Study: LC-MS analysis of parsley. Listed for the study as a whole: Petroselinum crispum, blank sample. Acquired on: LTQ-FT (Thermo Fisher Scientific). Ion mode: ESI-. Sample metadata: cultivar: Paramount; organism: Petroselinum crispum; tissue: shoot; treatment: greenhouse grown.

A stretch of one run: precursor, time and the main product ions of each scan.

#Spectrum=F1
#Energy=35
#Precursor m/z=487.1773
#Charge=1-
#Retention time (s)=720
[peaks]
146.0014 <100%>
342.1708 <98%>
145.0352 <61%>
341.1144 <45%>
305.1811 <14%>
238.0733 <8%>
308.0720 <8%>
314.9427 <5%>
470.2536 <4%>
179.0710 <4%>
317.1365 <4%>
281.9927 <3%>
302.9476 <2%>
164.8007 <2%>

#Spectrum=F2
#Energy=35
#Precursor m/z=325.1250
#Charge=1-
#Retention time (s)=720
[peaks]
193.0371 <100%>
265.1170 <55%>
145.1354 <22%>
112.8717 <5%>
130.9234 <4%>
174.8907 <3%>
247.0170 <2%>
103.0486 <2%>
157.1920 <1%>

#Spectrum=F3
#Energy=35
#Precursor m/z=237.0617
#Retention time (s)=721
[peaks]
86.9660 <100%>
129.0555 <41%>
219.1093 <20%>
111.0286 <1%>
115.0675 <1%>

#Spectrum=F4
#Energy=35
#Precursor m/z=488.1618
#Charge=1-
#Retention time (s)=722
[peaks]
146.0351 <100%>
341.1006 <60%>
145.0340 <39%>
342.0980 <22%>
470.0992 <10%>
178.9924 <7%>
162.1872 <3%>
179.9660 <3%>
317.2695 <2%>
245.1680 <2%>
216.8041 <2%>
300.9645 <2%>
161.0161 <1%>
399.1066 <1%>

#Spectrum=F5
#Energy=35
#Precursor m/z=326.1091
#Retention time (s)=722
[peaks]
193.9873 <100%>
266.1210 <93%>
251.0790 <91%>
182.8945 <81%>
146.1363 <67%>
193.0523 <38%>
265.2455 <33%>
144.9926 <29%>
247.2206 <20%>
281.8480 <16%>
233.0175 <16%>
128.0728 <13%>
112.8395 <9%>
140.9977 <8%>

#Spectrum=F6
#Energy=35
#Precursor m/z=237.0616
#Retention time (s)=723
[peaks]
86.9037 <100%>
129.0321 <41%>
218.9882 <17%>
115.0651 <1%>

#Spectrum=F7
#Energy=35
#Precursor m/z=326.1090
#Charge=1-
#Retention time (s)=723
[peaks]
145.9884 <100%>
194.0582 <96%>
183.0697 <75%>
251.1003 <60%>
192.9809 <56%>
265.9698 <48%>
144.9802 <37%>
187.0085 <19%>
248.0702 <14%>
282.1321 <12%>
213.0802 <12%>
133.8365 <8%>
233.2715 <7%>
131.8795 <6%>

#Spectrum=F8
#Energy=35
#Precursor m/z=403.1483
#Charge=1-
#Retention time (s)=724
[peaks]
146.1152 <100%>
128.1377 <21%>
144.9452 <9%>
290.8980 <5%>
305.1370 <3%>
126.8951 <2%>
222.8660 <2%>
193.1294 <2%>
314.8495 <1%>

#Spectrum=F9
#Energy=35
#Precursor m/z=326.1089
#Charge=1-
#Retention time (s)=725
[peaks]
145.9768 <100%>
183.0070 <47%>
145.1039 <27%>
193.0056 <20%>
194.1117 <16%>
184.0130 <10%>
251.1563 <7%>
126.8907 <7%>
266.1617 <6%>
261.2757 <5%>
308.0435 <5%>
128.0203 <4%>
242.2647 <3%>
248.0295 <2%>

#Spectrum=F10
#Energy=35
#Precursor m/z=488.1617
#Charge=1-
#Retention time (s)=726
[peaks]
145.9805 <100%>
343.1829 <41%>
344.0426 <30%>
146.9376 <1%>

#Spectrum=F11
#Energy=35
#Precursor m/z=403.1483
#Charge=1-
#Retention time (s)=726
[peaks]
146.0455 <100%>
127.9312 <13%>
145.1473 <7%>
305.2691 <5%>
127.0740 <5%>
279.1465 <2%>

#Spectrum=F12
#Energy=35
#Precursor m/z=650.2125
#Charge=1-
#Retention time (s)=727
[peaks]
503.1293 <100%>
442.8719 <48%>
383.1365 <26%>
413.0532 <6%>
341.0566 <6%>
504.2057 <5%>
632.2235 <5%>
443.8604 <1%>

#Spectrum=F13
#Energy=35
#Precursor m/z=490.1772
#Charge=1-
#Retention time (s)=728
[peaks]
343.1591 <100%>
145.9389 <69%>
344.2502 <17%>
146.7489 <1%>

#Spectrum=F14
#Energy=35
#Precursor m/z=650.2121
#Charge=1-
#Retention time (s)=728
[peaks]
503.0872 <100%>
442.9686 <52%>
383.1305 <32%>
504.1541 <9%>
632.2040 <4%>
341.0237 <4%>
413.2695 <1%>
485.0289 <1%>

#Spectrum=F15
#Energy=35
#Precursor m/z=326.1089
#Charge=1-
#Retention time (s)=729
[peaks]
146.0753 <100%>
145.0107 <16%>
128.0818 <12%>
112.8919 <4%>
236.9559 <3%>
154.1105 <3%>
101.8943 <3%>
310.1920 <2%>
284.0439 <2%>
238.2767 <1%>
268.2343 <1%>
127.0668 <1%>

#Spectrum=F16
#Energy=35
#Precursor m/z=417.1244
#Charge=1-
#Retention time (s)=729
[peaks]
289.1475 <100%>
237.0422 <32%>
147.0359 <29%>
241.1699 <27%>
276.2231 <20%>
398.7935 <19%>
290.1567 <7%>

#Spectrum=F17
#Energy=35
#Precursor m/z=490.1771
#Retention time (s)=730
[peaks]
343.1673 <100%>
145.9380 <72%>
344.2720 <16%>

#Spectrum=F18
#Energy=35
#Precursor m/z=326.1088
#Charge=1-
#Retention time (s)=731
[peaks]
146.0781 <100%>
144.9956 <30%>
128.0847 <7%>
309.2464 <2%>
127.0570 <2%>
102.0579 <1%>
237.1923 <1%>

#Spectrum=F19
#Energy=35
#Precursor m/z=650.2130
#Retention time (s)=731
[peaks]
503.0954 <100%>
442.9814 <53%>
383.2002 <31%>
504.1788 <12%>
341.1835 <9%>
632.2382 <6%>
305.8935 <2%>
413.2139 <1%>

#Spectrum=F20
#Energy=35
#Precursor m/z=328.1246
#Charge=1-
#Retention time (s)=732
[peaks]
146.0716 <100%>
145.0679 <22%>
128.0500 <8%>
309.1812 <2%>
237.1443 <2%>
126.9709 <1%>

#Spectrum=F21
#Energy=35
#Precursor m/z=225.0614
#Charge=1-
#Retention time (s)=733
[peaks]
181.0418 <100%>

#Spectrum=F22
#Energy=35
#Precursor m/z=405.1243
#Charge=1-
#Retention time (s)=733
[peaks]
387.1844 <100%>
258.0348 <23%>
361.2695 <19%>
328.2527 <19%>
207.1030 <13%>
146.0203 <12%>
359.1148 <10%>
225.1301 <6%>

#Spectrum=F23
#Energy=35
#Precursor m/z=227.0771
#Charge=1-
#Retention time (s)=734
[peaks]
181.0498 <100%>

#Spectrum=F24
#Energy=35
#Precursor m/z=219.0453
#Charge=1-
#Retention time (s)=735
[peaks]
181.1164 <100%>
183.1205 <6%>
201.0300 <3%>

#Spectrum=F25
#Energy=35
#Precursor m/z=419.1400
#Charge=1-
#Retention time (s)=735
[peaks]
237.1424 <100%>
341.2697 <6%>
401.2489 <5%>
129.0273 <2%>
299.2828 <2%>
373.0788 <2%>
258.9978 <2%>

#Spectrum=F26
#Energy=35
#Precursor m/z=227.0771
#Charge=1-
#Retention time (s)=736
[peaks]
181.0759 <100%>

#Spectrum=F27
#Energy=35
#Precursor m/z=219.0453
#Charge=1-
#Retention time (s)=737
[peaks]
181.0524 <100%>
183.0966 <2%>
201.1172 <2%>

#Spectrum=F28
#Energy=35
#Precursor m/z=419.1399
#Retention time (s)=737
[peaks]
237.1566 <100%>
343.1875 <41%>
192.9747 <6%>
241.1322 <6%>
276.3032 <4%>
216.1586 <4%>
298.2517 <3%>
290.0490 <2%>
131.8593 <2%>
315.2072 <2%>
399.1482 <2%>

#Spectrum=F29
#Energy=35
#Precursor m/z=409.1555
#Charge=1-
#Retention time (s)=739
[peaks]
325.2699 <100%>
363.3737 <67%>
235.2234 <45%>
281.2930 <35%>
247.2522 <27%>
391.0193 <21%>
335.3311 <16%>
184.0531 <15%>

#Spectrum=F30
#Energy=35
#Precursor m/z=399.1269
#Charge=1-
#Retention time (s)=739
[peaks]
219.1783 <100%>
308.9532 <79%>
163.0487 <68%>
356.0334 <67%>
313.0701 <58%>
325.3133 <48%>
382.1315 <40%>
339.1642 <29%>
279.1444 <20%>
